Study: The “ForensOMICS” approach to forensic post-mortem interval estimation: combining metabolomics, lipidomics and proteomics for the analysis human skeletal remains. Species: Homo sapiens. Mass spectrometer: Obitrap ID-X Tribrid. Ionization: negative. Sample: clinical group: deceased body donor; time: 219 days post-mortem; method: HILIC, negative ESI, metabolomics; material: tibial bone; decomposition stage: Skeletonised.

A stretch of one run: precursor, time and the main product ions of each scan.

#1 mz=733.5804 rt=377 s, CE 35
x 675.543; height 100 | x 255.232; height 27 | x 623.812; height 20 | x 222.907; height 20 | x 356.920; height 20 | x 420.672; height 19 | x 240.876; height 19 | x 318.295; height 18 | x 117.103; height 15 | x 119.870; height 13 | x 121.968; height 11 | x 118.085; height 11 | x 109.930; height 10 | x 91.988; height 10 | x 95.997; height 10

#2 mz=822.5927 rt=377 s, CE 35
x 822.594; height 100 | x 759.596; height 69 | x 469.209; height 22 | x 534.460; height 22 | x 324.920; height 18 | x 528.390; height 18 | x 384.307; height 18 | x 329.125; height 17

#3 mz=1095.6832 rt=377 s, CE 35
x 1059.704; height 100 | x 1015.676; height 54 | x 319.208; height 44 | x 227.811; height 40 | x 388.302; height 39 | x 486.551; height 38 | x 322.924; height 38 | x 302.101; height 37 | x 191.857; height 35 | x 171.896; height 35 | x 219.232; height 34 | x 143.940; height 28 | x 115.991; height 25 | x 112.886; height 25

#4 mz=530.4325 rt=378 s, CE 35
x 84.009; height 100 | x 282.726; height 42 | x 470.791; height 37 | x 124.942; height 35 | x 409.684; height 33 | x 98.100; height 30

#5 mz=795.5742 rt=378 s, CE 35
x 759.597; height 100 | x 795.574; height 73 | x 516.451; height 40 | x 534.461; height 36 | x 564.471; height 11 | x 411.258; height 8 | x 168.113; height 7 | x 186.123; height 5 | x 364.356; height 5 | x 298.248; height 4 | x 130.086; height 4 | x 433.378; height 3 | x 116.071; height 3

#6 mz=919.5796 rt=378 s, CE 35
x 158.974; height 100 | x 100.933; height 88 | x 115.920; height 55 | x 741.604; height 6 | x 99.925; height 6 | x 825.041; height 5 | x 875.830; height 5 | x 470.890; height 5 | x 665.192; height 5 | x 603.252; height 4 | x 555.909; height 4 | x 217.016; height 4 | x 135.066; height 4 | x 128.143; height 3 | x 140.867; height 3 | x 129.040; height 3 | x 148.025; height 3 | x 104.943; height 2

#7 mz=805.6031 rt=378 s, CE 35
x 760.600; height 100 | x 517.454; height 26 | x 535.465; height 24 | x 516.451; height 11 | x 565.475; height 10 | x 534.462; height 9 | x 186.124; height 5 | x 168.113; height 5 | x 628.521; height 5 | x 564.472; height 4 | x 130.087; height 3 | x 411.260; height 3 | x 412.262; height 3 | x 364.356; height 3 | x 365.360; height 3 | x 116.071; height 2 | x 434.380; height 2 | x 298.248; height 2

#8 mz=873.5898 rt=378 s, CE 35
x 112.985; height 100 | x 759.597; height 22 | x 534.461; height 6 | x 516.452; height 6 | x 271.065; height 5 | x 343.869; height 5 | x 554.886; height 5 | x 333.887; height 5 | x 189.065; height 4 | x 136.835; height 4 | x 122.111; height 3 | x 114.966; height 3

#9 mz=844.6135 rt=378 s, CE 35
x 759.597; height 100 | x 516.451; height 31 | x 534.461; height 25 | x 564.472; height 17 | x 168.113; height 7 | x 186.123; height 6 | x 411.257; height 4 | x 158.974; height 4 | x 298.250; height 3 | x 543.605; height 3 | x 278.858; height 3 | x 534.774; height 3 | x 229.154; height 3 | x 543.184; height 3 | x 154.152; height 3 | x 100.933; height 3 | x 261.879; height 3 | x 236.928; height 3 | x 290.315; height 3 | x 130.086; height 2 | x 158.922; height 2 | x 160.964; height 2

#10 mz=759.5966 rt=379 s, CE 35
x 759.597; height 100 | x 691.538; height 50 | x 671.057; height 39 | x 516.453; height 38 | x 284.208; height 32 | x 593.625; height 31 | x 233.128; height 31 | x 185.878; height 30 | x 491.725; height 30 | x 564.473; height 29 | x 313.163; height 28 | x 188.239; height 27 | x 112.985; height 26 | x 100.062; height 20 | x 98.934; height 17 | x 102.991; height 17 | x 102.053; height 17 | x 85.941; height 16 | x 97.012; height 16 | x 94.086; height 15

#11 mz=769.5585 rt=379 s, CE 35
x 733.582; height 100 | x 769.558; height 89 | x 508.446; height 43 | x 490.436; height 37 | x 338.340; height 7 | x 538.456; height 7 | x 411.260; height 6 | x 168.113; height 6 | x 407.361; height 5 | x 116.071; height 5 | x 186.124; height 5 | x 625.704; height 4 | x 415.488; height 4 | x 251.948; height 4 | x 246.158; height 4 | x 426.458; height 4 | x 210.837; height 4 | x 431.837; height 4 | x 239.017; height 4 | x 149.064; height 4 | x 128.838; height 3 | x 102.944; height 2

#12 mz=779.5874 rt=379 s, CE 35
x 734.585; height 100 | x 509.449; height 21 | x 491.439; height 20 | x 539.460; height 13 | x 508.447; height 12 | x 490.435; height 11 | x 168.113; height 6 | x 733.582; height 5 | x 116.071; height 5 | x 411.259; height 3 | x 406.312; height 3 | x 186.124; height 3 | x 706.142; height 3 | x 319.921; height 2 | x 132.040; height 2 | x 143.904; height 2

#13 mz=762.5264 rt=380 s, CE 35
x 762.526; height 100 | x 726.551; height 80 | x 476.804; height 11 | x 541.507; height 9 | x 716.563; height 8 | x 338.892; height 8 | x 189.212; height 6 | x 164.193; height 6 | x 134.846; height 6 | x 114.106; height 5 | x 111.894; height 5 | x 115.066; height 5 | x 115.073; height 5 | x 87.994; height 4

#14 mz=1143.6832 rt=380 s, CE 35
x 1107.707; height 100 | x 1063.679; height 30 | x 734.243; height 11 | x 550.263; height 11 | x 1110.337; height 11 | x 344.800; height 10 | x 948.893; height 10 | x 962.109; height 9 | x 1020.731; height 9 | x 355.100; height 9 | x 600.548; height 9 | x 665.464; height 9 | x 168.199; height 7 | x 119.909; height 6

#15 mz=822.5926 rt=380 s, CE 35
x 822.589; height 100 | x 759.598; height 92 | x 235.078; height 30 | x 649.257; height 28 | x 304.008; height 26 | x 194.941; height 24 | x 172.066; height 24 | x 166.028; height 21 | x 181.869; height 20 | x 118.898; height 20 | x 114.099; height 18 | x 102.090; height 18 | x 101.983; height 16

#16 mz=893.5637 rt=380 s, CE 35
x 158.975; height 100 | x 100.933; height 62 | x 115.920; height 49 | x 879.844; height 28 | x 801.333; height 26 | x 409.403; height 26 | x 715.831; height 24 | x 695.801; height 24 | x 133.991; height 21 | x 209.057; height 20 | x 190.141; height 19 | x 142.148; height 18 | x 122.135; height 16 | x 122.128; height 15 | x 92.090; height 12 | x 94.899; height 12

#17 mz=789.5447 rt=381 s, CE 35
x 224.982; height 100 | x 255.099; height 84 | x 236.170; height 82 | x 466.382; height 81 | x 237.875; height 70 | x 159.153; height 69 | x 111.857; height 53 | x 109.009; height 47

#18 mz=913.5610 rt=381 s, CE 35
x 913.564; height 100 | x 682.572; height 43 | x 200.892; height 40 | x 668.329; height 39 | x 575.262; height 38 | x 472.349; height 37 | x 508.771; height 35 | x 192.229; height 33 | x 244.896; height 32 | x 208.145; height 30 | x 118.877; height 29 | x 180.108; height 28 | x 116.927; height 27 | x 115.901; height 24 | x 97.037; height 22 | x 104.114; height 20 | x 98.017; height 20

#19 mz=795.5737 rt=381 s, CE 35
x 759.597; height 100 | x 795.574; height 72 | x 516.451; height 36 | x 534.461; height 34 | x 564.471; height 11 | x 168.113; height 8 | x 411.259; height 7 | x 186.123; height 5 | x 130.086; height 5 | x 364.356; height 4 | x 298.248; height 3 | x 433.379; height 3

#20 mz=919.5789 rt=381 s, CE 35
x 158.975; height 100 | x 100.933; height 83 | x 115.920; height 35 | x 741.606; height 11 | x 550.476; height 7 | x 464.993; height 7 | x 274.938; height 7 | x 309.781; height 7 | x 416.403; height 6 | x 568.980; height 6 | x 380.745; height 6 | x 99.925; height 6 | x 186.106; height 5 | x 115.924; height 5 | x 136.039; height 5

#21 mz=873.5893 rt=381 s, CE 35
x 112.985; height 100 | x 759.599; height 23 | x 419.671; height 9 | x 353.390; height 9 | x 334.316; height 9 | x 304.208; height 8 | x 265.243; height 8 | x 258.825; height 8 | x 199.862; height 7 | x 231.078; height 7 | x 169.067; height 7 | x 167.983; height 6 | x 149.065; height 6 | x 136.911; height 6 | x 134.078; height 6 | x 94.015; height 4

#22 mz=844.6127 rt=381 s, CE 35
x 760.600; height 100 | x 517.454; height 37 | x 565.474; height 20 | x 530.524; height 19 | x 535.466; height 19 | x 265.777; height 18 | x 158.974; height 18 | x 427.476; height 16 | x 448.770; height 15 | x 302.034; height 15 | x 640.083; height 15

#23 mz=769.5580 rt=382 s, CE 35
x 733.582; height 100 | x 735.591; height 41 | x 538.456; height 28 | x 490.436; height 25 | x 508.445; height 19 | x 219.939; height 16 | x 612.286; height 16 | x 593.470; height 15 | x 639.839; height 14 | x 500.361; height 14 | x 128.901; height 11 | x 107.892; height 8

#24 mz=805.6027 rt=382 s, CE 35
x 760.601; height 100 | x 517.454; height 21 | x 535.464; height 19 | x 565.474; height 11 | x 534.461; height 9 | x 516.451; height 9 | x 628.520; height 8 | x 168.113; height 5 | x 564.471; height 4 | x 130.087; height 3 | x 627.517; height 3 | x 412.261; height 2 | x 364.356; height 2 | x 434.381; height 2

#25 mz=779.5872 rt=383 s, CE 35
x 733.582; height 100 | x 490.435; height 37 | x 508.446; height 36 | x 538.456; height 11 | x 411.259; height 8 | x 168.113; height 7 | x 407.362; height 6 | x 338.341; height 5 | x 130.087; height 5 | x 186.124; height 5 | x 421.830; height 3 | x 774.721; height 3 | x 325.284; height 3 | x 195.794; height 2 | x 138.099; height 2 | x 122.162; height 2 | x 125.073; height 2

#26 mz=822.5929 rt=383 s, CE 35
x 822.595; height 100 | x 786.616; height 68 | x 543.473; height 36 | x 488.746; height 35 | x 263.040; height 30 | x 558.221; height 30 | x 538.637; height 30 | x 285.069; height 27 | x 279.916; height 26 | x 153.197; height 24 | x 116.903; height 22 | x 117.888; height 22 | x 122.084; height 21 | x 141.181; height 20

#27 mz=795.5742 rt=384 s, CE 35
x 759.597; height 100 | x 795.574; height 60 | x 534.462; height 44 | x 516.451; height 34 | x 564.472; height 16 | x 168.113; height 9 | x 411.259; height 8 | x 433.378; height 7 | x 130.087; height 4 | x 186.124; height 4 | x 185.164; height 4 | x 364.357; height 4 | x 229.154; height 3 | x 644.208; height 3 | x 298.246; height 3 | x 122.137; height 2 | x 438.353; height 2 | x 256.077; height 2 | x 205.058; height 2 | x 173.096; height 2 | x 225.869; height 2

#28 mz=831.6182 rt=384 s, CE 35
x 785.612; height 100 | x 542.466; height 36 | x 560.477; height 28 | x 590.487; height 17 | x 186.124; height 7 | x 168.113; height 6 | x 253.229; height 6 | x 411.255; height 6 | x 175.808; height 5 | x 205.965; height 5 | x 184.889; height 5 | x 115.010; height 4 | x 95.021; height 3

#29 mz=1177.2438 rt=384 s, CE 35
x 258.156; height 100 | x 184.033; height 82 | x 361.817; height 81 | x 440.361; height 80 | x 314.878; height 71 | x 139.030; height 58

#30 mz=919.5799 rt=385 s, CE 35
x 158.974; height 100 | x 100.933; height 83 | x 741.602; height 61 | x 309.235; height 36 | x 862.864; height 32 | x 115.920; height 32 | x 611.940; height 30 | x 569.524; height 29 | x 261.729; height 26 | x 197.802; height 25 | x 305.682; height 23 | x 197.863; height 23 | x 142.095; height 22 | x 138.010; height 21 | x 150.888; height 20 | x 93.969; height 12
